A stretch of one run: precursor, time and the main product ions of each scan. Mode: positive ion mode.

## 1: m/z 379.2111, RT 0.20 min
S (> 40 %):
214.9521 / 256.9669 / 149.0241
M (10–40 %):
258.9641 / 276.9787 / 196.9418 / 257.0010 / 232.9641 / 318.9897
W (≤ 10 %):
154.9329 / 275.0109 / 195.0335 / 296.9583 / 172.9401

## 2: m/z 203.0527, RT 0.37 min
S (> 40 %):
120.9660 / 203.0513
W (≤ 10 %):
96.9217 / 104.9918 / 101.0100

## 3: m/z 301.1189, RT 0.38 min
S (> 40 %):
136.9404
M (10–40 %):
218.9431 / 255.1121 / 301.1187
W (≤ 10 %):
227.1178 / 120.9663 / 241.0098 / 241.0959 / 283.1070 / 202.9689 / 180.9801

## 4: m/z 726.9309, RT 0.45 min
S (> 40 %):
284.9737 / 300.9390 / 726.9357 / 562.9192 / 546.9580 / 562.9364
M (10–40 %):
382.9575 / 448.9860 / 490.4639 / 667.1743 / 628.9467 / 464.9494 / 464.9650 / 628.8564

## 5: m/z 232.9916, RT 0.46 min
S (> 40 %):
232.9921
M (10–40 %):
150.9770
W (≤ 10 %):
105.0628 / 149.0633 / 130.1198 / 121.0273 / 69.0726

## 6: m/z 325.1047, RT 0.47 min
S (> 40 %):
325.1076 / 160.9016
M (10–40 %):
243.0140 / 160.0391 / 161.0447 / 144.9273
W (≤ 10 %):
243.0902 / 205.0484 / 196.0469 / 59.0633

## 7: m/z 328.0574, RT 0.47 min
S (> 40 %):
311.1766 / 209.1187 / 237.1093 / 275.2055 / 255.1203 / 311.2227
M (10–40 %):
85.0318 / 162.8978 / 135.1199 / 311.1938 / 57.0785 / 216.0343 / 209.1087 / 77.0410

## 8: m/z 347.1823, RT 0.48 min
S (> 40 %):
347.1822
M (10–40 %):
303.0323 / 285.0232
W (≤ 10 %):
302.9639 / 197.0414 / 214.0495 / 116.1290 / 195.0290 / 172.0085 / 289.1196 / 59.0627 / 303.0528 / 199.0230 / 115.1265

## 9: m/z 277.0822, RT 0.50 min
S (> 40 %):
217.0212 / 157.0466 / 139.0042 / 259.1713
M (10–40 %):
98.9746 / 157.0296 / 81.0735 / 79.0539 / 115.0369 / 59.0599 / 157.0175 / 259.2156

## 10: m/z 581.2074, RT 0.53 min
S (> 40 %):
195.0353
M (10–40 %):
283.1089
W (≤ 10 %):
116.9672 / 295.1047 / 537.2427 / 253.0961 / 463.2106

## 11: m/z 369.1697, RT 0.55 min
S (> 40 %):
105.0714 / 351.2129
M (10–40 %):
237.0300 / 59.0626
W (≤ 10 %):
201.0976 / 119.0839

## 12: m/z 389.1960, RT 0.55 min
S (> 40 %):
195.0370
M (10–40 %):
116.9696 / 371.0552 / 105.0714 / 106.0744
W (≤ 10 %):
107.0774 / 283.1144 / 134.9863

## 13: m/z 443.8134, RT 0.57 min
S (> 40 %):
399.1673 / 400.1700
M (10–40 %):
355.0990 / 383.9662 / 355.1129 / 346.0215 / 323.9541
W (≤ 10 %):
426.3052 / 413.1744 / 376.2639 / 341.1153 / 339.0046 / 327.0901 / 441.8198

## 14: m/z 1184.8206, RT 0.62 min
S (> 40 %):
434.3122
M (10–40 %):
809.5618 / 1184.8145

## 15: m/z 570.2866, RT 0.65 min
S (> 40 %):
570.2863 / 195.0361
M (10–40 %):
116.9684
W (≤ 10 %):
134.9789

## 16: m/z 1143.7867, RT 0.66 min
S (> 40 %):
393.2862 / 768.5361 / 376.2594
M (10–40 %):
751.5070 / 1143.7874

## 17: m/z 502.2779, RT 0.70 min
S (> 40 %):
502.2812
M (10–40 %):
88.0775 / 415.2126 / 449.3560
W (≤ 10 %):
119.0854 / 431.3445 / 485.3748 / 135.0776 / 467.3705 / 281.1303 / 467.3364 / 291.2305 / 297.2307 / 333.2811

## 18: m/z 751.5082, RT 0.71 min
S (> 40 %):
437.1927
M (10–40 %):
376.2594
W (≤ 10 %):
751.5065 / 337.1068

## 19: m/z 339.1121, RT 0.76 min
S (> 40 %):
339.1083
M (10–40 %):
256.9647 / 158.9978
W (≤ 10 %):
219.0151 / 98.9752 / 214.9527 / 112.9239 / 279.0231 / 114.9645 / 296.1995 / 180.9796 / 274.9768 / 171.0233 / 237.0254

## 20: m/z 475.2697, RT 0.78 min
S (> 40 %):
376.2593 / 475.2704
M (10–40 %):
59.0627
W (≤ 10 %):
100.1130 / 302.1873 / 458.2219 / 419.2462

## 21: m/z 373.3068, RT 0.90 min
S (> 40 %):
373.3083 / 59.0634
W (≤ 10 %):
203.1513 / 271.9434 / 89.0641 / 356.1087 / 312.9349 / 169.0967

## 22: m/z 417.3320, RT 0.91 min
S (> 40 %):
417.3300
M (10–40 %):
400.1889 / 59.0621 / 119.0851
W (≤ 10 %):
214.9552 / 299.0145 / 271.9795 / 269.0824 / 59.0700 / 344.1355

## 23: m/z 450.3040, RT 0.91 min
S (> 40 %):
450.3012 / 433.2090
M (10–40 %):
432.3498 / 394.0901 / 414.3362 / 119.0852 / 433.1694 / 432.8809 / 155.0737 / 433.1480 / 337.0235 / 405.1564 / 59.0617 / 415.3079

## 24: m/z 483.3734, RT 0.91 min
S (> 40 %):
430.3363 / 448.3482 / 466.3618
M (10–40 %):
402.3469 / 483.3729 / 412.3209 / 466.3888 / 388.3296 / 465.3402 / 394.3263 / 412.3367 / 284.1771
W (≤ 10 %):
343.2512 / 304.2379

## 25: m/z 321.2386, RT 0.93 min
S (> 40 %):
321.2426
M (10–40 %):
303.2365
W (≤ 10 %):
161.0959 / 258.9997 / 201.9688 / 200.9711 / 149.0236 / 157.0270 / 159.0007

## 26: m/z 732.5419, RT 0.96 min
S (> 40 %):
732.5424
M (10–40 %):
715.5308 / 715.5043
W (≤ 10 %):
233.1800 / 175.1313 / 117.0914 / 291.2079 / 99.0797 / 365.1524 / 523.3937 / 195.0353 / 157.1234 / 349.2489 / 715.4615

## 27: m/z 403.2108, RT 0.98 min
S (> 40 %):
59.0633
M (10–40 %):
343.2136 / 60.0650
W (≤ 10 %):
238.9118 / 93.0697 / 163.0761

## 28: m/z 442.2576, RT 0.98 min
S (> 40 %):
100.1138 / 442.2578
W (≤ 10 %):
83.0873 / 407.2735 / 389.3392

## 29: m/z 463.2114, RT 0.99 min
S (> 40 %):
463.2081
M (10–40 %):
59.0633 / 365.1333 / 376.2578 / 381.1086
W (≤ 10 %):
445.3284 / 239.1321 / 151.0758 / 195.0329 / 381.1273

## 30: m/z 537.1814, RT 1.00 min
S (> 40 %):
195.0361
M (10–40 %):
116.9682 / 537.1779

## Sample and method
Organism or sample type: Homo sapiens
Clinical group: bipolar disorder (type I)
Material: fasted plasma
Method: positive mode QTOF
Dataset: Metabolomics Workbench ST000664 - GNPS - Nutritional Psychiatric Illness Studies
